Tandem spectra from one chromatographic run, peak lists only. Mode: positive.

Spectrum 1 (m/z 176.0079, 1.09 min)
m/e	int %
116.005	100.0
107.000	98.9
97.996	91.6
137.002	81.0
146.007	64.4
101.005	59.6
138.002	19.5
100.076	19.0
147.014	18.9
138.999	13.7
139.015	10.1
91.984	9.4
125.013	9.2
106.952	9.1
132.012	8.4
158.968	8.4
107.994	8.3
148.006	8.3
159.116	8.3
98.990	7.4
89.981	7.2
100.934	7.2
117.002	7.1
148.985	7.1
138.954	6.8
97.040	6.6
150.956	6.3
160.112	5.8

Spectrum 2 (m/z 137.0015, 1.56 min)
m/e	int %
106.999	100.0
97.995	52.0
117.007	14.3
89.980	11.5
116.005	9.6
125.012	9.3
110.008	8.2
90.983	7.9
114.014	7.8
108.998	7.6
121.973	7.5
129.018	6.9
53.009	6.8
126.016	6.4
100.012	6.1
106.962	6.1
108.084	6.1
99.990	5.8
114.985	5.8
119.918	5.8
134.973	4.9

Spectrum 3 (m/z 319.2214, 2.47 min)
m/e	int %
162.975	100.0
240.988	34.8
180.983	21.5
237.119	12.1
116.970	11.7
242.987	10.2
75.099	9.4
163.976	9.4
201.198	9.2
137.000	8.8
269.182	8.6
165.090	8.4
267.901	7.6
317.247	7.6
56.985	7.4
160.132	7.4
166.961	7.4
235.098	7.2
251.978	7.0
134.979	6.8
317.142	6.2
241.991	5.3
317.179	5.1

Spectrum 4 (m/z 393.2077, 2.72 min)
m/e	int %
393.210	100.0
391.090	18.0
135.056	8.5
304.180	8.4
167.056	8.2
273.960	8.2
292.917	7.9
316.047	7.9
142.082	7.8
293.166	7.6
196.058	7.5
209.118	7.5
254.115	7.5
368.861	7.5
377.072	7.3
384.843	7.3
195.112	7.0
303.236	7.0
315.131	6.8
183.037	6.7
297.162	6.7
327.108	6.7
197.096	6.5
353.090	6.5
315.951	6.4
271.023	6.2
367.685	6.2
210.920	6.1

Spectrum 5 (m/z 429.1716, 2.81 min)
m/e	int %
429.172	100.0
370.920	18.6
412.247	14.3
368.906	13.9
215.984	12.4
291.986	12.2
271.026	11.1
426.192	10.8
260.080	10.6
387.933	10.6
233.110	10.4
187.105	10.2
245.118	10.2
145.110	10.0
371.912	9.8
224.112	9.5
412.275	9.5
193.066	9.3
199.097	9.3
351.155	9.3
367.177	9.3
239.108	9.1
279.018	8.9
353.122	8.9
427.047	8.9
55.935	8.7
129.056	8.7
216.071	8.7

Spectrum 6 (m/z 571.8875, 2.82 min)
m/e	int %
186.958	100.0
184.960	80.5
370.910	30.8
387.937	28.4
571.889	25.3
385.939	18.9
289.994	16.8
389.933	16.2
368.912	14.1
309.166	13.9
372.908	12.6
187.963	12.0
291.988	10.7
185.964	9.2
388.943	6.2
307.155	5.9
303.125	5.6
569.889	5.4
289.135	5.1
346.170	4.9
277.142	4.9
331.143	4.4
409.102	4.4
495.020	4.4
555.969	4.3
559.503	4.1
397.122	3.9
301.105	3.9

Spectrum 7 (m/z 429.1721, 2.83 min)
m/e	int %
429.174	100.0
289.995	15.6
197.121	14.9
370.905	12.7
291.989	12.5
217.108	12.2
372.903	10.2
381.190	10.2
389.936	10.2
120.046	10.0
365.338	10.0
213.075	9.7
284.123	9.4
201.972	8.9
247.125	8.5
274.995	8.5
162.974	8.4
393.202	8.4
78.103	8.2
116.872	8.2
191.147	8.2
334.199	8.2
376.188	8.2
104.045	8.0
299.141	8.0
360.898	8.0
368.917	8.0
348.112	7.9

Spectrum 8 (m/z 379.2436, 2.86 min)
m/e	int %
379.245	100.0
377.232	29.5
359.217	29.3
377.202	21.4
271.095	14.0
210.106	11.1
149.063	10.9
177.783	10.9
227.059	10.9
197.045	10.7
302.087	10.7
145.105	10.5
236.097	10.5
239.111	10.5
249.115	10.5
299.168	10.3
362.241	10.2
152.987	10.0
153.090	9.8
121.062	9.6
165.087	9.6
148.022	9.4
247.127	9.4
271.144	9.4
275.169	9.4
109.106	9.2
242.170	9.2
339.692	9.2

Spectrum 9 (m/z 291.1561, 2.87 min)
m/e	int %
291.157	100.0
289.143	27.3
211.090	3.9
187.149	3.7
273.125	3.6
163.117	3.6
160.133	3.5
289.090	3.3
251.105	3.1
233.151	3.0
199.077	2.7
273.221	2.7
258.152	2.7
243.980	2.7
252.313	2.6
211.113	2.5
245.118	2.5
154.064	2.5
206.977	2.4
108.064	2.3
285.154	2.3
273.149	2.3
102.094	2.2
221.075	2.2
107.089	2.1
164.130	2.1
179.114	2.1
234.152	2.1

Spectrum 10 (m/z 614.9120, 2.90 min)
m/e	int %
186.958	100.0
184.961	88.2
614.918	57.0
612.918	56.4
215.985	44.5
213.986	40.6
428.966	40.5
426.964	27.6
379.241	23.3
399.942	21.2
391.084	19.3
309.166	19.1
429.963	18.3
135.068	17.7
185.967	17.5
342.146	16.8
273.155	15.6
187.962	14.1
401.939	14.1
275.021	12.7
397.945	12.7
232.964	11.8
362.237	11.6
411.927	11.6
306.118	11.4
400.930	11.2
161.055	10.6
245.074	10.2

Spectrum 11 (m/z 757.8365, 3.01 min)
m/e	int %
184.960	100.0
186.957	71.5
757.841	31.0
185.963	15.5
755.841	15.3
571.891	11.8
370.911	11.3
377.227	11.0
372.909	10.4
187.959	8.1
379.251	7.9
368.914	7.3
403.168	7.3
405.205	6.9
163.114	6.5
291.995	6.4
357.206	6.4
418.220	6.4
404.183	5.9
289.996	5.8
333.196	5.7
387.930	5.6
573.879	5.6
504.264	5.5
375.254	5.4
156.970	5.3
575.888	5.3
277.145	5.1

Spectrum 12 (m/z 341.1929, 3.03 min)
m/e	int %
341.194	100.0
321.243	22.4
275.126	16.7
339.184	16.7
261.103	15.5
184.958	14.9
261.143	14.6
193.159	12.3
321.134	12.3
123.870	11.9
263.099	11.9
291.155	11.9
108.047	11.5
281.102	11.5
97.994	11.3
285.127	11.3
207.188	11.1
296.010	11.1
194.071	10.9
111.075	10.7
117.033	10.7
165.089	10.7
185.096	10.7
199.148	10.7
139.071	10.5
155.085	10.5
186.086	10.5
339.141	10.3

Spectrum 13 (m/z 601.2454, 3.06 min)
m/e	int %
601.246	100.0
411.157	16.1
385.150	13.8
349.201	12.6
277.181	10.6
313.179	9.1
386.153	8.1
186.954	7.7
184.963	7.4
278.181	7.3
347.155	7.3
319.163	6.0
347.183	6.0
599.280	5.9
227.983	5.5
406.190	5.5
217.102	5.4
291.153	5.4
165.098	5.3
217.167	5.3
129.054	5.3
159.013	5.2
213.991	5.2
581.331	5.2
314.181	5.1
359.222	5.1
466.208	5.1
387.151	5.0

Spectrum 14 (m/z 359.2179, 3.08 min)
m/e	int %
359.221	100.0
357.085	13.3
357.201	10.2
275.164	7.3
323.195	7.2
241.131	6.6
356.899	6.4
240.110	6.3
205.097	6.1
321.214	5.6
259.128	5.2
129.067	5.1
344.186	5.0
280.199	4.9
339.193	4.9
207.098	4.8
341.212	4.8
265.161	4.5
133.101	4.4
199.133	4.3
184.050	4.3
159.083	4.2
224.079	4.2
257.031	4.1
278.186	4.1
215.084	4.0
230.123	4.0
150.145	3.9

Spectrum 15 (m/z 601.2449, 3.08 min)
m/e	int %
601.246	100.0
385.147	18.5
411.160	13.0
217.105	8.5
213.076	6.7
385.191	5.6
314.183	5.2
184.958	5.1
313.175	4.9
186.955	4.7
412.176	4.7
386.156	4.1
356.140	3.9
314.154	3.9
289.997	3.6
242.161	3.5
149.060	3.4
156.076	3.3
232.106	3.3
239.093	3.3
350.071	3.3
414.185	3.3
354.310	3.2
121.110	3.2
369.239	3.2
371.195	3.1
195.101	3.0
199.095	3.0

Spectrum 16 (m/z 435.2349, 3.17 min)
m/e	int %
435.235	100.0
433.220	39.1
389.195	32.3
390.197	23.8
193.080	20.0
417.225	16.7
349.158	9.1
331.184	7.5
303.154	7.3
248.141	7.0
375.177	7.0
348.194	6.6
380.239	6.2
277.180	6.1
432.285	6.1
179.106	5.8
387.176	5.6
433.286	5.2
204.110	5.2
214.988	5.2
255.156	5.2
317.970	5.1
336.688	5.1
264.162	5.0
281.092	5.0
355.088	5.0
157.097	4.9
198.091	4.9

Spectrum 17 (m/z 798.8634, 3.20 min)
m/e	int %
798.865	100.0
184.960	93.0
186.958	72.3
796.868	43.3
213.985	27.1
215.986	19.7
612.914	15.7
187.960	10.4
614.909	9.7
794.868	9.2
399.940	8.8
423.279	7.0
377.226	6.6
397.935	6.3
379.241	5.7
216.985	5.6
613.918	5.5
441.214	5.3
435.245	5.0
439.201	4.8
185.959	4.6
471.244	4.5
610.909	4.4
416.216	4.2
428.960	4.2
292.172	4.0
254.127	3.9
398.942	3.9

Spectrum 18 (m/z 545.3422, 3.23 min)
m/e	int %
545.345	100.0
429.254	36.1
345.205	20.0
261.150	17.7
151.073	15.5
211.079	14.1
527.349	13.5
174.106	13.3
277.140	12.7
317.175	12.2
315.124	11.6
90.017	11.4
290.179	11.0
298.209	10.8
525.080	10.8
264.088	10.6
319.185	10.6
343.196	10.6
443.240	10.4
461.250	10.4
542.299	10.4
224.103	10.2
418.884	10.2
451.047	10.2
361.155	9.8
514.315	9.8
191.147	9.6
231.137	9.6

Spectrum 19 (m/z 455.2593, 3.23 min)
m/e	int %
455.263	100.0
452.291	15.2
453.200	14.6
182.101	12.5
316.150	11.9
182.962	11.7
125.062	11.3
247.197	11.1
108.076	10.9
184.966	10.9
105.034	10.7
253.132	10.7
319.164	10.7
417.151	10.7
453.236	10.7
292.067	10.5
296.120	10.5
327.104	9.9
377.235	9.9
143.046	9.7
257.147	9.5
258.092	9.5
315.658	9.5
355.097	9.5
90.029	9.3
205.118	9.3
241.036	9.3
255.010	9.3

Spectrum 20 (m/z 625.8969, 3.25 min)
m/e	int %
625.900	100.0
184.959	76.6
186.959	51.0
289.990	27.1
441.949	26.4
439.951	19.1
623.899	16.8
359.223	16.3
289.148	15.6
354.894	13.9
173.097	13.2
185.963	12.7
329.171	12.5
345.245	12.3
209.092	12.2
623.341	11.8
351.686	11.6
357.188	11.6
144.055	11.1
291.993	10.9
350.157	10.4
564.674	10.1
209.132	9.9
343.223	9.9
606.058	9.9
250.165	9.7
160.109	9.5
366.183	9.5

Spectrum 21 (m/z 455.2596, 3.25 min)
m/e	int %
455.261	100.0
453.200	16.7
197.087	15.0
203.119	10.7
375.172	10.6
417.057	10.4
260.132	9.9
103.055	9.3
181.117	9.3
227.984	9.3
331.216	9.1
201.102	8.9
397.717	8.9
253.142	8.6
274.157	8.6
183.031	8.3
221.156	8.3
288.000	8.3
299.024	8.3
124.995	8.1
153.049	8.1
215.984	8.1
345.171	8.1
134.996	7.9
373.234	7.9
245.165	7.6
272.142	7.6
333.178	7.6

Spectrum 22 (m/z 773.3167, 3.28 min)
m/e	int %
773.318	100.0
385.146	23.6
423.270	23.3
411.162	22.2
557.216	19.7
583.233	18.9
371.184	15.1
167.118	12.9
378.237	10.3
203.115	9.7
406.266	9.5
361.241	9.4
435.182	9.4
221.161	9.2
380.174	9.2
435.229	9.2
239.093	9.0
312.168	9.0
411.121	9.0
471.080	9.0
350.209	8.9
408.447	8.9
472.099	8.9
439.247	8.6
418.239	8.4
319.228	8.3
197.124	8.1
250.178	8.1

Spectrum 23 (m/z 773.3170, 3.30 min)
m/e	int %
773.320	100.0
385.149	30.8
557.228	24.1
411.164	22.5
423.272	18.6
583.236	18.1
217.108	15.1
387.150	11.2
424.272	11.1
373.197	10.9
312.122	10.3
155.072	9.6
160.089	8.8
325.106	8.7
336.254	8.7
478.354	8.7
362.094	8.5
433.219	8.3
438.221	8.3
187.111	8.2
373.234	8.2
719.424	8.2
262.119	8.0
299.192	7.9
359.217	7.9
419.230	7.9
443.150	7.9
181.117	7.7

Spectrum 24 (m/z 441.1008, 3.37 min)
m/e	int %
441.103	100.0
361.236	43.2
249.149	39.9
438.251	20.9
407.245	19.3
147.118	16.0
329.079	14.0
439.260	13.9
362.249	13.7
362.181	12.0
310.139	11.5
135.100	11.2
398.225	11.2
141.097	11.0
337.148	10.8
354.208	10.8
369.728	10.8
254.149	10.6
113.035	10.4
420.200	10.4
300.078	10.3
331.077	10.3
57.890	9.9
263.147	9.9
203.105	9.7
387.149	9.7
148.121	9.5
210.123	9.5

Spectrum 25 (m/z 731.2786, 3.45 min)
m/e	int %
731.277	100.0
729.280	85.0
687.288	52.5
362.238	24.6
439.151	22.9
361.231	22.7
688.297	20.3
685.290	18.6
391.287	16.2
485.284	16.2
184.960	14.2
392.283	13.5
486.272	13.1
547.022	12.6
377.230	12.5
441.138	11.9
455.252	11.9
290.002	10.7
408.271	10.6
729.089	10.1
183.080	9.7
537.245	9.6
508.767	9.0
698.645	9.0
366.179	8.9
372.185	8.9
549.026	8.9
155.071	8.5

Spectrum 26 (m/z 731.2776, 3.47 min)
m/e	int %
731.281	100.0
729.282	86.0
687.288	52.6
685.288	30.2
361.229	27.1
455.258	19.4
391.281	19.1
485.272	18.7
441.139	18.0
362.238	16.5
486.283	15.8
179.118	15.5
439.141	14.9
551.012	14.7
549.020	14.4
512.202	14.0
401.224	13.7
213.985	12.8
223.142	12.3
289.993	12.2
184.961	11.6
688.294	11.4
356.188	11.3
265.177	11.1
368.925	10.4
557.191	10.4
442.155	10.1
353.213	9.9

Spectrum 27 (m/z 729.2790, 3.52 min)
m/e	int %
729.282	100.0
685.292	25.9
687.295	19.4
686.296	15.0
547.025	11.9
455.261	11.8
688.292	11.3
549.018	11.1
513.205	10.0
179.116	8.3
375.218	8.3
368.915	8.2
359.221	8.1
184.962	7.9
289.990	7.3
548.023	7.3
408.265	7.3
439.146	7.3
122.100	7.1
355.187	6.9
441.143	6.8
485.276	6.8
291.991	6.2
394.212	6.1
397.197	6.1
555.195	6.1
209.117	6.0
651.891	5.7

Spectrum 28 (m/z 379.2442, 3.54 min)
m/e	int %
379.245	100.0
377.228	37.2
361.235	17.2
360.240	11.2
193.118	11.0
376.260	11.0
300.136	10.3
377.266	10.3
297.179	9.8
301.137	9.2
164.147	9.1
343.231	9.1
315.200	9.0
241.152	8.8
279.174	8.4
155.073	8.3
195.096	8.3
223.145	8.3
309.170	8.3
129.090	7.6
156.059	7.5
254.117	7.5
313.181	7.4
205.094	6.8
183.166	6.6
235.064	6.5
261.163	6.4
304.179	6.2

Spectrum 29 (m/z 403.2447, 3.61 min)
m/e	int %
403.246	100.0
401.230	30.3
345.252	8.4
328.190	5.1
327.690	4.9
365.223	4.2
105.073	4.1
316.198	4.0
187.086	3.9
111.123	3.8
254.143	3.8
261.143	3.8
400.232	3.8
294.188	3.8
332.151	3.8
337.235	3.8
259.868	3.7
396.979	3.7
99.043	3.6
277.070	3.6
271.033	3.6
301.147	3.6
340.260	3.6
353.205	3.5
359.195	3.5
353.085	3.4
145.095	3.3
352.719	3.3

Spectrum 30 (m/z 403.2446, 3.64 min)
m/e	int %
403.246	100.0
401.227	9.3
305.243	2.9
274.157	1.9
163.114	1.8
225.030	1.8
342.123	1.8
400.746	1.8
180.093	1.7
360.984	1.7
321.299	1.7
336.874	1.7
179.119	1.6
240.989	1.6
175.008	1.6
325.155	1.6
133.102	1.6
296.061	1.6
385.295	1.6
157.122	1.5
189.028	1.5
181.149	1.5
199.033	1.5
334.988	1.4
352.181	1.4
385.139	1.4
275.212	1.4
317.768	1.4

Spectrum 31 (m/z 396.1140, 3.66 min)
m/e	int %
396.113	100.0
263.134	13.1
337.923	12.5
167.147	12.3
144.098	11.7
202.116	11.7
332.215	11.7
343.229	11.7
393.223	11.3
159.081	11.1
137.065	10.9
201.127	10.9
228.061	10.9
361.251	10.7
291.094	10.5
285.150	10.3
344.214	10.3
263.099	10.1
173.131	9.9
197.133	9.9
203.034	9.9
128.149	9.7
180.986	9.6
310.118	9.6
317.913	9.6
356.132	9.6
386.734	9.6
111.042	9.2

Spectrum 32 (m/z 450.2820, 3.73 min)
m/e	int %
450.283	100.0
390.261	11.0
310.938	4.6
391.265	4.0
96.027	3.8
412.207	3.7
147.082	3.6
260.132	3.5
385.284	3.5
408.145	3.4
263.099	3.4
425.678	3.3
186.955	3.3
373.195	3.3
374.188	3.3
126.096	3.2
151.078	3.2
105.028	3.1
204.178	3.1
344.195	3.1
345.248	3.1
369.277	3.1
411.294	3.1
297.161	3.0
357.244	3.0
369.309	3.0
447.266	3.0
237.146	3.0

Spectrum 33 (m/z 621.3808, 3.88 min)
m/e	int %
621.383	100.0
185.018	7.7
217.983	6.8
379.189	6.5
301.175	6.3
461.131	6.3
615.860	6.3
380.360	6.2
536.932	6.2
305.096	6.1
143.087	5.9
144.889	5.9
183.099	5.7
262.967	5.6
522.707	5.6
243.097	5.5
296.987	5.5
619.252	5.5
318.251	5.4
401.009	5.4
174.064	5.2
289.136	5.2
314.972	5.2
330.015	5.2
334.235	5.2
426.090	5.2
184.023	5.1
312.003	5.1

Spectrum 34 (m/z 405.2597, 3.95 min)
m/e	int %
405.261	100.0
403.050	27.2
403.246	19.9
350.175	2.3
247.136	1.7
318.136	1.4
205.017	1.4
323.126	1.4
300.691	1.4
312.906	1.4
382.142	1.4
244.140	1.3
318.768	1.3
275.159	1.3
327.171	1.3
170.980	1.2
250.124	1.2
270.934	1.2
329.172	1.2
189.954	1.2
366.140	1.2
168.037	1.2
180.795	1.2
253.081	1.2
328.072	1.2
345.140	1.2
165.094	1.1
258.129	1.1

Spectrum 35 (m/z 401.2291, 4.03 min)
m/e	int %
401.230	100.0
399.218	38.0
398.270	23.8
207.037	19.3
157.112	19.0
197.051	19.0
325.038	19.0
248.030	17.2
373.191	17.2
225.132	16.9
394.715	16.6
184.965	16.3
263.884	16.3
290.080	16.3
181.018	16.0
345.899	16.0
125.095	15.7
321.164	15.7
264.155	15.4
382.259	15.4
239.989	15.1
315.212	15.1
247.137	14.8
364.190	14.8
197.132	14.5
320.965	14.5
380.231	14.2
399.261	14.2

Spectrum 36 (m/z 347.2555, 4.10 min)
m/e	int %
347.257	100.0
345.240	43.4
301.214	24.0
283.212	15.6
329.245	13.9
309.138	13.5
107.098	12.3
190.094	11.9
269.192	11.5
273.262	11.5
93.075	11.3
218.112	11.3
306.056	11.3
163.073	11.1
147.084	10.9
176.115	10.7
221.081	10.7
246.128	10.7
121.104	10.2
158.099	10.2
291.040	10.2
171.121	10.0
184.961	10.0
171.040	9.8
193.111	9.8
221.816	9.8
306.983	9.8
143.082	9.6

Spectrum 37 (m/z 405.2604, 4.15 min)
m/e	int %
405.262	100.0
403.245	10.4
402.229	1.5
403.202	1.1
354.223	1.0
214.110	1.0
363.412	0.9
137.028	0.9
131.048	0.9
219.180	0.9
262.070	0.9
220.912	0.8
123.045	0.8
402.768	0.8
211.174	0.8
300.284	0.8
393.245	0.8
192.080	0.8
315.113	0.8
403.060	0.8
107.089	0.8
327.196	0.8
184.066	0.7
235.064	0.7
357.229	0.7
293.114	0.7
181.133	0.7
325.142	0.7

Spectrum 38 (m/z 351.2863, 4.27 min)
m/e	int %
351.286	100.0
349.181	16.1
251.135	11.3
194.978	9.2
297.171	9.2
292.937	9.1
307.157	8.9
105.069	8.7
119.090	8.7
215.093	8.7
153.090	8.4
192.936	8.4
321.150	8.4
178.082	8.3
214.129	8.1
283.710	8.1
172.122	7.9
179.090	7.9
158.925	7.8
158.953	7.8
227.100	7.8
150.101	7.6
209.057	7.6
320.163	7.6
131.091	7.5
224.955	7.5
238.112	7.5
261.226	7.5

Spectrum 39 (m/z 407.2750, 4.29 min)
m/e	int %
407.276	100.0
405.260	67.2
346.688	5.3
383.010	5.2
333.246	4.8
229.057	4.7
268.145	4.6
306.164	4.6
181.133	4.5
265.120	4.5
296.226	4.4
405.055	4.3
125.057	4.2
109.065	4.1
144.055	4.0
348.123	4.0
233.082	3.9
274.147	3.9
323.211	3.9
326.170	3.8
330.021	3.8
342.131	3.8
342.186	3.8
233.158	3.7
303.236	3.7
329.172	3.7
405.392	3.7
167.174	3.6

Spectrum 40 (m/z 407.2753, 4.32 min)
m/e	int %
407.275	100.0
405.259	22.5
404.246	5.4
212.132	3.2
137.044	2.9
297.086	2.8
323.232	2.8
368.146	2.8
124.993	2.7
405.167	2.7
191.144	2.7
222.129	2.7
202.093	2.6
277.190	2.5
292.961	2.5
389.305	2.5
393.328	2.5
245.186	2.5
293.101	2.5
305.124	2.5
227.872	2.4
287.946	2.4
308.190	2.4
329.653	2.4
348.190	2.4
239.151	2.3
262.041	2.3
263.176	2.3

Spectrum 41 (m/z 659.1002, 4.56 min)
m/e	int %
659.104	100.0
424.096	44.1
623.128	29.4
425.103	21.8
380.103	18.0
625.111	10.8
222.021	9.6
553.081	9.6
354.400	9.2
656.334	9.2
426.087	8.8
337.236	8.3
562.760	8.3
626.125	8.3
217.114	8.2
319.253	8.2
277.220	8.0
371.184	8.0
231.146	7.9
274.081	7.7
552.746	7.7
622.311	7.7
324.095	7.4
181.126	7.3
329.122	7.3
624.129	7.1
581.905	7.0
165.023	6.7

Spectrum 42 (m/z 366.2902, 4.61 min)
m/e	int %
119.087	100.0
207.118	69.9
229.109	63.1
249.120	53.4
363.267	51.9
267.134	46.6
133.100	45.1
275.209	44.4
105.073	42.1
289.175	42.1
121.097	41.3
185.130	41.3
322.298	41.3
335.128	41.3
211.181	39.1
146.066	37.6
257.148	37.6
121.069	36.8
248.103	36.8
341.123	36.8
348.145	36.1
139.044	35.3
159.079	35.3
231.098	35.3
364.182	35.3
197.130	34.6
327.096	34.6
239.224	33.8

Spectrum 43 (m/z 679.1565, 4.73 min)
m/e	int %
623.132	100.0
621.135	60.0
401.093	57.0
201.072	50.4
357.099	45.2
622.149	44.4
121.103	38.3
383.084	38.3
166.033	37.4
624.135	36.1
157.078	35.2
441.114	34.4
622.215	30.0
623.177	29.6
558.089	29.1
661.166	28.7
338.060	26.5
403.299	26.1
579.117	25.7
625.149	25.2
643.201	24.8
186.051	23.5
547.917	23.5
265.108	23.0
137.095	22.6
183.056	22.6
607.374	22.6
116.014	22.2

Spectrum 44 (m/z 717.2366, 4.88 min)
m/e	int %
715.268	100.0
653.266	33.4
655.257	20.1
646.367	14.1
656.261	11.7
671.281	11.0
423.235	10.4
453.246	10.1
645.365	9.4
604.787	9.1
559.424	8.8
476.488	8.0
647.375	7.4
411.216	7.3
565.090	7.3
567.884	7.1
184.962	7.0
425.267	7.0
581.877	7.0
149.094	6.8
403.234	6.8
551.274	6.8
165.131	6.7
497.236	6.5
469.805	6.4
678.200	6.4
695.617	6.4
696.111	6.4

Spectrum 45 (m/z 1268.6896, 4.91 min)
m/e	int %
645.362	100.0
646.365	62.1
648.358	11.9
226.959	7.7
700.349	7.4
131.049	7.2
766.809	6.9
481.331	6.6
647.368	6.6
645.081	6.5
401.702	6.2
411.903	6.2
437.188	6.2
1163.273	6.2
205.145	6.0
387.179	6.0
273.186	5.9
648.317	5.7
516.788	5.6
213.979	5.4
602.001	5.4
647.038	3.9

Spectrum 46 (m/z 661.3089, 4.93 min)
m/e	int %
418.114	100.0
115.075	96.3
316.222	94.5
386.851	94.5
576.806	94.5
319.216	90.9
659.096	90.9
389.085	89.1
610.950	87.2
365.413	83.6
402.768	83.6
613.244	83.6
175.112	81.8
219.141	81.8
229.144	81.8
614.812	81.8
141.055	80.0
263.135	80.0
373.117	80.0
475.289	80.0
281.037	78.2
301.207	78.2
447.189	78.2
476.225	78.2
537.806	78.2
261.151	76.3
311.094	76.3
325.194	76.3

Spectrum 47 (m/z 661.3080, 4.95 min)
m/e	int %
659.100	100.0
621.233	59.0
319.222	57.0
430.246	56.0
599.817	55.0
547.350	54.0
319.153	53.0
659.031	53.0
299.862	52.0
475.275	51.0
318.110	49.0
577.232	49.0
659.326	49.0
273.183	48.0
457.281	47.0
562.720	47.0
578.371	47.0
149.097	46.0
312.155	46.0
475.990	46.0
576.993	46.0
181.124	45.0
289.160	45.0
482.070	45.0
489.028	45.0
536.759	45.0
283.135	44.0
523.774	44.0

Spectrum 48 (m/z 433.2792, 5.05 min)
m/e	int %
431.275	100.0
293.181	99.1
292.183	86.7
295.126	59.3
385.230	55.7
327.121	53.1
350.082	51.3
401.197	50.4
415.207	46.0
350.887	45.1
369.315	45.1
349.063	44.2
428.019	44.2
98.992	43.4
266.156	43.4
81.106	41.6
147.100	41.6
295.203	41.6
125.042	40.7
279.894	40.7
306.988	39.8
348.149	39.8
361.923	39.8
415.345	39.8
416.335	39.8
144.087	38.9
385.050	38.9
238.018	38.0

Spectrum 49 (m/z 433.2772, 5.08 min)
m/e	int %
292.183	100.0
294.178	73.7
208.095	45.9
431.266	37.1
413.250	35.6
293.183	34.1
355.220	33.2
431.174	28.3
392.177	27.3
391.157	26.8
270.959	26.4
129.082	23.4
151.077	23.4
271.053	22.9
292.854	22.9
431.211	22.9
181.114	22.4
278.126	22.4
342.013	22.4
392.138	22.4
413.218	22.4
299.067	22.0
156.087	21.5
281.244	21.5
354.200	21.5
190.141	21.0
364.220	21.0
396.294	21.0

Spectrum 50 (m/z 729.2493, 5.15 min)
m/e	int %
667.281	100.0
669.281	87.7
685.289	58.0
670.281	50.6
687.290	41.6
668.287	39.9
437.248	37.0
686.307	37.0
513.206	31.7
467.261	28.4
671.297	28.4
456.274	27.2
455.263	26.8
511.283	26.3
469.265	25.1
468.260	24.7
650.120	23.5
688.298	23.0
485.269	22.6
651.271	21.8
196.197	21.4
713.276	21.0
291.997	20.6
309.129	19.7
317.232	19.7
275.158	18.9
356.211	18.9
431.253	18.9

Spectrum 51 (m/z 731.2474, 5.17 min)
m/e	int %
729.282	100.0
669.278	21.7
467.262	21.6
667.283	15.6
670.277	11.6
687.296	11.5
668.279	8.8
437.252	7.4
455.259	5.6
485.271	5.6
729.383	4.7
685.286	4.6
263.165	4.5
441.142	4.2
215.091	4.0
468.262	4.0
557.209	3.9
688.289	3.9
493.194	3.4
712.273	3.3
729.169	3.3
511.208	3.2
567.082	3.1
495.186	3.0
723.929	2.9
486.281	2.9
649.285	2.9
655.091	2.9

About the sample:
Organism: Cyanobacteria
Instrument: maXis
Preparation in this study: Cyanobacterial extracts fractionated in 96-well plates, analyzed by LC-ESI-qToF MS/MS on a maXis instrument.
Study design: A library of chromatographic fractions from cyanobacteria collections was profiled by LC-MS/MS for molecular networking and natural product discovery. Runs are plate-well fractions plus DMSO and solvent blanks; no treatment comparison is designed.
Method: LC-ESI-qToF MS/MS, maXis
Dataset: Cyanobacteria
